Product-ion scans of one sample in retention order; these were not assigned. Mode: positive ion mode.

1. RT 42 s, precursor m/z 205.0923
DOMINANT: 188.0708	205.0931
MINOR: 89.0621	118.0614	126.0443	130.0633	146.0585	159.0087	159.9700	161.0639	176.9716	179.0179	183.0733	189.1302

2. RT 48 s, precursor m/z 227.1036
DOMINANT: 227.1036
MAJOR: 174.9840
MINOR: 117.9779	125.9592	128.9508	135.9444	136.9496	151.9967	153.9572	161.0682	184.9649	186.9506	195.0262	205.0963

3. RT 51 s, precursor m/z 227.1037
DOMINANT: 227.1025
MAJOR: 181.9511	207.0518
MINOR: 114.9726	126.0430	135.0499	160.0571	161.9680	172.9502	181.0349	183.0688	184.9734	186.9614	225.0591

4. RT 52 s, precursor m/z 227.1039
DOMINANT: 227.1029
MINOR: 84.9591	145.0147	148.0547	148.0742	161.0656	163.0352	163.9396	181.0450	181.9484	184.9667	186.9552	195.1236	204.9618

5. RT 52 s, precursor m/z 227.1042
DOMINANT: 227.1045
MINOR: 161.0646	163.0256	181.9513	184.9675	186.9527	204.9677
TRACE: 114.9743	118.9407	119.0002	139.0533	140.0561	148.0559	183.0807

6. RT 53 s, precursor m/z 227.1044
DOMINANT: 227.1039
MINOR: 163.0275	174.9827	181.0383	181.9529	184.9709
TRACE: 135.9490	136.9531	163.9423	186.9586	204.9652	205.0877	208.1198	225.0683

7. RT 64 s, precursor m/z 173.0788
DOMINANT: 173.0787
MAJOR: 84.9594
MINOR: 99.0007	102.9693	130.9829	136.9286	142.8420	148.9712	149.9339	149.9591	150.0139	156.9338	162.0026

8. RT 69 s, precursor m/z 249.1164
DOMINANT: 249.1167
MINOR: 139.0507	167.1129	177.1246	180.9377	181.0355	183.0781	191.0608	207.0631	234.0677
TRACE: 152.9485	189.0753

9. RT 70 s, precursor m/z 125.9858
DOMINANT: 84.9601
MINOR: 84.9454	85.0118

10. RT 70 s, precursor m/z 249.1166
DOMINANT: 249.1151
MAJOR: 205.0856
MINOR: 142.0806	163.0222	190.0421	201.9374	202.0862	222.0233	233.0751
TRACE: 100.0269	161.0605

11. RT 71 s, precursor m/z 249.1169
DOMINANT: 249.1180
MINOR: 84.9605	98.9745	124.9923	139.0493	147.0504	161.0630	180.0539	181.0359	207.0502	233.0679
TRACE: 100.9924	225.9773

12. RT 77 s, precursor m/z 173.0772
DOMINANT: 84.9597	173.0749
MAJOR: 102.9699
MINOR: 95.0881	113.9383	127.0087	130.9688	132.0060	136.1177	138.9874	150.0134	154.9617	162.0065	170.0690

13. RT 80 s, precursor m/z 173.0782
DOMINANT: 84.9592	173.0761
MAJOR: 102.9704	148.9765
MINOR: 83.0123	120.9818	122.0148	126.9896	131.9510	139.0331	143.9645	143.9980	149.9441	162.0035

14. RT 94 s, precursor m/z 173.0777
DOMINANT: 84.9607
MAJOR: 173.0796
MINOR: 90.8998	97.9921	102.9674	104.0077	121.9664	122.0169	133.9791	136.0735	140.9522	144.0008	150.1244	159.0905

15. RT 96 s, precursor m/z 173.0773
DOMINANT: 84.9592
MINOR: 97.9904	102.9701	109.0523	116.0035	120.9798	128.9848	131.9990	142.9829	145.0722	152.0789	156.9629	162.0047	173.0773

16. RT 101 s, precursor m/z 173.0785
DOMINANT: 84.9586	173.0790
MAJOR: 85.9649	102.9714	125.9880	136.0682	143.9942	145.0746	150.0137
MINOR: 120.9799	130.9642	131.9301	132.9061	136.9373

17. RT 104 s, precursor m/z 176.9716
DOMINANT: 84.9590	124.9982	157.9800	158.9591
MAJOR: 106.9921	113.9831	114.9694	121.9520	128.9496	135.9448	146.9572	158.0031	174.9746
MINOR: 120.9771

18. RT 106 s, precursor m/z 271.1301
DOMINANT: 271.1292
MAJOR: 149.1196
MINOR: 97.1007	145.0204	148.0571	154.0690	163.0274	189.0392	201.9162	236.8636	248.8883	249.1112	251.0795	265.0542

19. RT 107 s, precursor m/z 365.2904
DOMINANT: 183.1481
MAJOR: 156.1398
MINOR: 90.9736	157.1424	184.1506	185.1081	211.1329	337.3600	341.8785	357.2344
TRACE: 90.0540	306.8557	315.8493	325.8748

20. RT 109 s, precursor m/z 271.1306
DOMINANT: 271.1284
MAJOR: 233.0690
MINOR: 153.0468	161.0106	161.0630	163.0303	181.0974	189.0481	205.0395	207.0586	228.9314	246.8956	251.0804	264.9164

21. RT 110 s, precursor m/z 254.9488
DOMINANT: 213.9225
MINOR: 97.9919	133.9093	165.9023	168.9256	183.9091	183.9305	184.9630	198.9336	204.9441	205.9418	226.9424	239.1422	250.9432

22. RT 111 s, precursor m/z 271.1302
DOMINANT: 271.1304
MINOR: 119.0009	158.1019	179.0276	183.0833	205.1333	206.9852	207.0509	225.0679	226.9996	228.1585	251.0813	260.0958	264.9085

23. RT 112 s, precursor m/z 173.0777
DOMINANT: 84.9609
MAJOR: 143.9968	173.0807
MINOR: 97.9899	107.0531	120.9691	125.9843	145.0780	154.0829	156.1384	156.9449	159.0872	167.9532

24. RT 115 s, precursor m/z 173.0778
DOMINANT: 84.9591
MINOR: 132.9512	138.9530	143.9922	148.9774	149.9382	150.0123	151.9439	162.0113	164.9607

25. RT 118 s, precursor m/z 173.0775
DOMINANT: 84.9623
MAJOR: 102.9692	125.9847	142.9812	150.0130	173.0763
MINOR: 113.0938	128.0022	143.9943	144.9967	149.9384	156.9580	163.9724	164.1142

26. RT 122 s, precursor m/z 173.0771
DOMINANT: 84.9596
MAJOR: 150.0147	173.0800
MINOR: 75.0439	85.9446	104.9078	120.9516	122.0197	128.9883	131.9281	142.9820	146.0275	156.9581	162.0147

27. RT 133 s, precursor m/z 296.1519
DOMINANT: 296.1530
MAJOR: 89.0582	124.0769	133.0889	221.9248	253.1524	276.9250
MINOR: 80.0562	83.0824	141.0698	160.9148	172.9390	199.9382	266.9043

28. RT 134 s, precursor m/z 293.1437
DOMINANT: 293.1419
MAJOR: 251.0805
MINOR: 120.0470	126.0435	145.0193	155.0255	163.0242	181.0388	183.0801	207.0527	233.0725	277.0894
TRACE: 124.9891	262.0633

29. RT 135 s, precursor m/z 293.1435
DOMINANT: 293.1435
MINOR: 133.0868	161.0648	163.0290	189.0436	207.0511	233.0647	251.0800
TRACE: 118.9971	145.0161	155.0991	225.0655	227.1143	277.1055

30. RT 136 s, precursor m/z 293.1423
DOMINANT: 293.1440
MAJOR: 163.0302	251.0764
MINOR: 89.0589	181.0434	182.0707	183.0770	187.0019	189.0426	207.0498	233.0672	249.1155	269.9052	277.0990

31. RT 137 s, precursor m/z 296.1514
DOMINANT: 296.1544
MAJOR: 294.1438
MINOR: 90.0604	133.0842	178.1165	181.0384	221.1256	229.1100	235.0805	238.9858	251.0838	260.1391	276.7183	291.9082

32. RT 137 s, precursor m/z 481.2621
DOMINANT: 481.2622
MINOR: 479.2441
TRACE: 101.8594	110.0745	178.0965	193.0892	209.9950	221.1704	222.8786	270.8786	284.2720	430.9572	461.2914	466.7828

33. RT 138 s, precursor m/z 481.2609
DOMINANT: 481.2621
MINOR: 479.2419
TRACE: 249.0302	267.0576	298.0410	376.1061	393.7986	404.0787	422.2931	436.1638	451.6676	461.2845	475.8454	478.2381

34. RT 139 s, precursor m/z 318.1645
DOMINANT: 318.1635
TRACE: 80.0537	87.0435	89.0608	133.0870	146.0937	175.0961	190.0459	193.0598	210.9189	260.8352	264.8964	283.1728	316.1532

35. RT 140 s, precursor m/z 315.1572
DOMINANT: 315.1566
MAJOR: 163.0243	251.0803
MINOR: 89.0599	129.0537	161.0655	181.0337	183.0781	205.0927	207.0577	225.0620	233.0690	252.0811	277.1037

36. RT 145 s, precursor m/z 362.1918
DOMINANT: 362.1924
TRACE: 89.0599	90.0620	127.0352	133.0866	144.0771	177.1126	188.1042	253.0861	359.6765

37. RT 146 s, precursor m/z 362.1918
DOMINANT: 362.1913
TRACE: 89.0588	102.0671	124.0814	133.0845	144.0726	177.1105	188.1058	199.1217	251.0793	277.0913	296.6960	359.6819	360.1838

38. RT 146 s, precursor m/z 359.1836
DOMINANT: 359.1846
MAJOR: 89.0603
MINOR: 133.0842	144.0775	161.0705	163.0235	175.0969	181.0383	195.0981	207.0538	217.1016	233.0640	251.0806	277.0950

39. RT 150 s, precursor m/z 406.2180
DOMINANT: 406.2177
TRACE: 89.0592	102.0700	107.0713	124.0814	133.0839	144.0779	166.0895	177.1159	221.1380	251.0786	283.1758	403.7106	404.2055

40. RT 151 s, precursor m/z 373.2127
DOMINANT: 89.0595
MINOR: 80.0556	131.0674	133.0851	144.0748	155.0969	166.0916	177.1120	180.0799	188.1064	225.1057	251.1581	283.1729	371.1698

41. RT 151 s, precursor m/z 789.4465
DOMINANT: 789.4464
TRACE: 81.0702	117.0934	207.0877	227.0395	285.1122	288.9577	437.2489	503.1733	643.2012	785.4865	786.4941	786.6874	787.4217

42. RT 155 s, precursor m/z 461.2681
DOMINANT: 89.0598	133.0850
MAJOR: 144.0754	166.0894	177.1104
MINOR: 90.0611	175.0939	178.1144	188.1031	221.1345	283.1730	349.1843	436.2206	459.2234

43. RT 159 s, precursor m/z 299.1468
DOMINANT: 299.1449
MINOR: 99.0456	113.0591	115.0572	123.1225	129.1030	193.1353	202.1103	213.0300	239.0613	257.2474	263.0375	271.0333	289.9433

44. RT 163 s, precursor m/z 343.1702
DOMINANT: 343.1707
MINOR: 341.1507	341.1896
TRACE: 85.0645	114.0544	116.0773	128.0869	171.0080	190.1113	199.0850	200.0902	233.1552	276.1492	321.0648

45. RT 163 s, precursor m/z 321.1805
DOMINANT: 108.0806	150.0926	168.1013	178.0844	303.1720
MAJOR: 126.0898	136.0796	196.0953	275.1823	293.1882
MINOR: 131.0487	198.0489	215.1518	319.2359

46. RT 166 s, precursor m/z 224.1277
DOMINANT: 224.1297
MINOR: 93.0699	150.0864	152.1055	176.9824	183.0963	194.0830	195.0920	196.0928	214.8716

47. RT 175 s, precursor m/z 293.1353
DOMINANT: 87.0448	118.0789	142.9973	144.1084	145.0477	146.0580	212.2135	233.1117	234.1160	291.1666
MAJOR: 134.0996	165.0179	243.0895	264.1123

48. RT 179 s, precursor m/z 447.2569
DOMINANT: 447.2549
MAJOR: 430.3338
MINOR: 128.0724	161.1316	273.2266	428.3185	431.3329
TRACE: 100.0735	121.0626	178.1218	255.2144	267.1021	432.3409	445.2186

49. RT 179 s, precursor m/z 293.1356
DOMINANT: 293.1380
MAJOR: 95.0843	233.1126	235.1289
MINOR: 137.0494	155.1091	175.1075	215.1264	216.1246	237.1135	243.0496	273.2549	273.8784	288.1456

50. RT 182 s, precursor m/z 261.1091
DOMINANT: 261.1074
MINOR: 88.0775	102.0614	120.0665	121.1031	168.1718	170.9723	175.0346	192.9877	202.1037	214.2158
TRACE: 122.0099	242.2143	259.1711

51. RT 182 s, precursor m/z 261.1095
DOMINANT: 261.1096
MINOR: 187.0425	214.1881	214.2174

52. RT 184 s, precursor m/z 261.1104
DOMINANT: 90.9459	113.0967	187.0042	242.2047	254.9458	257.1536	258.3129
MAJOR: 245.1051	259.1187

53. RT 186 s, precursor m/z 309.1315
DOMINANT: 309.1277
MINOR: 77.0383	79.0529	123.0752	164.0681	175.1330	191.1164	197.0284	235.2121	248.0516	249.1078	250.1133	280.8805	282.1516

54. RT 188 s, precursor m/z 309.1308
DOMINANT: 309.1293
MINOR: 81.0704	111.0813	120.0822	121.1002	126.1020	131.0826	157.1250	167.1026	228.1478	247.1363	249.1047	250.1202	307.1684

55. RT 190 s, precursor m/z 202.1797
DOMINANT: 174.1830	202.1777
MINOR: 128.1440	141.0593	155.9811	156.1725	184.1671	185.1680
TRACE: 115.9849	118.0336	141.1216	144.9860

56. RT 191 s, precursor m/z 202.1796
DOMINANT: 174.1851	202.1780
MINOR: 97.0985	155.0704	184.1696
TRACE: 99.0802	184.2090

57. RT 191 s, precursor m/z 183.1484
DOMINANT: 156.1375	183.1453
MAJOR: 131.9727	157.1410	159.9671
MINOR: 85.0638	100.0728	115.9798	132.9571	157.0881	165.0907	168.0954	177.9613

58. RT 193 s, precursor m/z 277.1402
DOMINANT: 277.1386
MINOR: 81.0687	131.0706	143.1042	154.0792	176.0641	183.9097	196.9462	212.9151	233.1394	234.9303	236.9500	264.1050	275.1410

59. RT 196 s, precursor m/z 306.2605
DOMINANT: 306.2628
MAJOR: 214.2175
MINOR: 125.0966	132.1007	162.1109	166.1039	193.1387	200.2009	202.2138	226.2322	258.2345	259.2439	281.9173	304.2008

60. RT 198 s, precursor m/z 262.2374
DOMINANT: 262.2394
MINOR: 81.0367	88.0735	97.1012	121.1018	122.0805	153.0558	159.0010	160.0771	190.9635	214.2192	244.2178

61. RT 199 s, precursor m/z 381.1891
DOMINANT: 381.1905
MINOR: 83.0829	115.0489	125.0592	133.0921	147.1174	151.0912	165.1270	180.1499	311.1989	321.1619	322.1941	351.0372	379.1788

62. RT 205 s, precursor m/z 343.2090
DOMINANT: 343.2098
TRACE: 93.0531	95.0838	160.9920	183.1707	240.2307	256.1083	283.2657	291.0866	318.1824	319.6739	327.2066	341.1872	341.2893

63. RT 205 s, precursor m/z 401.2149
DOMINANT: 401.2149
TRACE: 89.0613	95.0843	127.1151	133.0854	171.1373	177.1317	231.0898	275.1082	343.2072	371.1761	399.2748	399.3499

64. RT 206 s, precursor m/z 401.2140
DOMINANT: 401.2141
TRACE: 79.0563	121.0974	133.1002	143.0914	231.0832	275.1113	311.1503	328.1644	343.2100	371.1794	389.1844	399.2739	399.3447

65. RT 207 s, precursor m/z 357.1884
DOMINANT: 357.1871
MINOR: 355.2484
TRACE: 84.9648	95.0823	128.0589	135.0533	163.1112	175.1468	177.1288	214.0420	275.2758	291.0835	299.1811	301.1796

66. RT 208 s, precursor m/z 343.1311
DOMINANT: 343.1307
MINOR: 240.2313	278.1187	341.2605
TRACE: 95.0478	95.0852	98.0996	165.1255	223.1699	224.1595	224.1796	305.2475	333.2449	341.2064

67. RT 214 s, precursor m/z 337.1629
DOMINANT: 337.1640
MINOR: 93.0703	95.0844	97.0657	105.0680	135.1173	141.1665	198.0356	229.0464	241.1605	248.8287	264.1040	277.1402	335.2213

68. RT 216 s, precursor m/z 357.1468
DOMINANT: 357.1454
MINOR: 314.1942	331.1939	355.2541
TRACE: 137.1123	150.0900	176.1494	186.1334	190.0999	195.1229	216.1795	314.1597	332.1963	333.1997

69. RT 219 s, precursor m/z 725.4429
DOMINANT: 413.2665
MAJOR: 414.2678
TRACE: 431.2767

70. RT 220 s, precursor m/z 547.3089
DOMINANT: 547.3088
MAJOR: 545.3654
TRACE: 131.0842	501.3081

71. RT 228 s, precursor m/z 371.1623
DOMINANT: 371.1614
MINOR: 89.0634	346.2116
TRACE: 92.0630	93.0717	178.1171	193.1286	199.0965	205.1968	217.1962	233.0655	285.1975	345.2074	369.1684

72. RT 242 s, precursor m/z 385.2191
DOMINANT: 385.2192
TRACE: 77.0398	93.0653	117.8937	145.0890	147.1178	150.0918	163.0231	191.1796	207.1408	215.0490	225.0446	244.1249	331.8007

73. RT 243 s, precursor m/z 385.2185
DOMINANT: 385.2196
TRACE: 95.0860	98.8788	98.9167	122.1021	163.0965	181.1237	207.1639	212.9561	217.0377	267.2275	271.2117	341.1933	383.1301

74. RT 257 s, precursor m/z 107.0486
DOMINANT: 107.0489
MINOR: 77.0373

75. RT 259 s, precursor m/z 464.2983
DOMINANT: 227.2002
MINOR: 89.0595	133.0852	166.0890	183.1726	228.2040	333.1913
TRACE: 177.1097

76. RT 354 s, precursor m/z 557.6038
DOMINANT: 557.6038
MINOR: 319.2731
TRACE: 89.0974	133.1422	166.1608	261.2427	275.2255	301.2570	320.2818	499.5721	513.5561	554.5895	555.0911	555.5920

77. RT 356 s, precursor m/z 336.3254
DOMINANT: 224.1756	336.3252
MINOR: 150.1226	194.1217	195.1300	225.1799

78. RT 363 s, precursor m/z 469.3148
DOMINANT: 469.3138
TRACE: 187.0582	231.0827	289.2879	311.2985	312.3006	347.3239	378.2475	411.3108

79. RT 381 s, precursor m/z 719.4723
DOMINANT: 717.4760
MAJOR: 719.4726
MINOR: 227.2003

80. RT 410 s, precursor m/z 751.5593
DOMINANT: 171.1377	199.1688	227.2004	255.2317
MINOR: 172.1405	200.1734	228.2049	256.2362

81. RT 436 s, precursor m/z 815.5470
DOMINANT: 815.5487
TRACE: 95.0837	222.1531	227.2012	228.2018	413.2479	453.4484	457.2774	501.2998	589.3578	617.3840	811.5874	812.5963	813.5656

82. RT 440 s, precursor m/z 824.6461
DOMINANT: 824.6481
MAJOR: 227.2006
TRACE: 171.1381	199.1673	228.2041	255.2322	283.2650	820.5443	821.5640

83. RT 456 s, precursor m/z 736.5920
DOMINANT: 736.5927
MAJOR: 227.1995
MINOR: 311.2950
TRACE: 115.1105	117.0905	143.1039	175.1318	199.1710	228.2047	255.2327	283.2603	312.3106	367.3618	733.4964

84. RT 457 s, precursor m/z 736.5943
DOMINANT: 736.5938
MAJOR: 227.1994
MINOR: 117.0898	143.1046	228.2031	255.2299	283.2677	312.2948	733.4979	734.4934
TRACE: 175.1318	199.1715	284.2720	311.2923

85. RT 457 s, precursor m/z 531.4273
DOMINANT: 171.1382	255.2314
MINOR: 172.1403	199.1694	227.2020	228.2000	256.2323

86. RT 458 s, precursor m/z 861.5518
DOMINANT: 163.1116	527.2993
MAJOR: 149.0589	219.1723	255.2309	415.1750	471.2369	581.2371	637.3019
MINOR: 227.2008	472.2388	528.3052	675.3543	693.3659

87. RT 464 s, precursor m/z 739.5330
DOMINANT: 739.5336
TRACE: 171.1348	172.1376	227.1963	255.2341	309.2828	310.2815	311.2910	595.4184	736.5961	737.5134	737.5906

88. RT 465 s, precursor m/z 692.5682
DOMINANT: 692.5659
MAJOR: 227.2008
MINOR: 143.1074	311.2938	689.4697
TRACE: 79.0523	228.2023	321.2475	414.2958	415.3123	552.5355	689.9660	690.4774	690.9794

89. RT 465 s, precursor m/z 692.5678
DOMINANT: 692.5695
MAJOR: 227.2019
MINOR: 228.2039	311.2979	414.2938
TRACE: 143.1046	199.1692	213.1584	215.1802	255.2339	283.2602	309.2863	393.3704	689.4417

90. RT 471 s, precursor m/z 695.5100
DOMINANT: 695.5073
TRACE: 131.0894	171.1321	172.1400	310.2788	311.2944	313.2700	322.2668	551.4067	552.5355	553.5408	692.4693	693.5595

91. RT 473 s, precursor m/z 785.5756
DOMINANT: 785.5748
TRACE: 227.1999	228.2030	255.2311	256.2341	557.3656	585.3976	781.6321	782.6296

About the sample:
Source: Homo sapiens
Instrument: maXis
Method: maXis QTOF LC-MS
Treatment: diet with fewer than 10 types of plants
Project: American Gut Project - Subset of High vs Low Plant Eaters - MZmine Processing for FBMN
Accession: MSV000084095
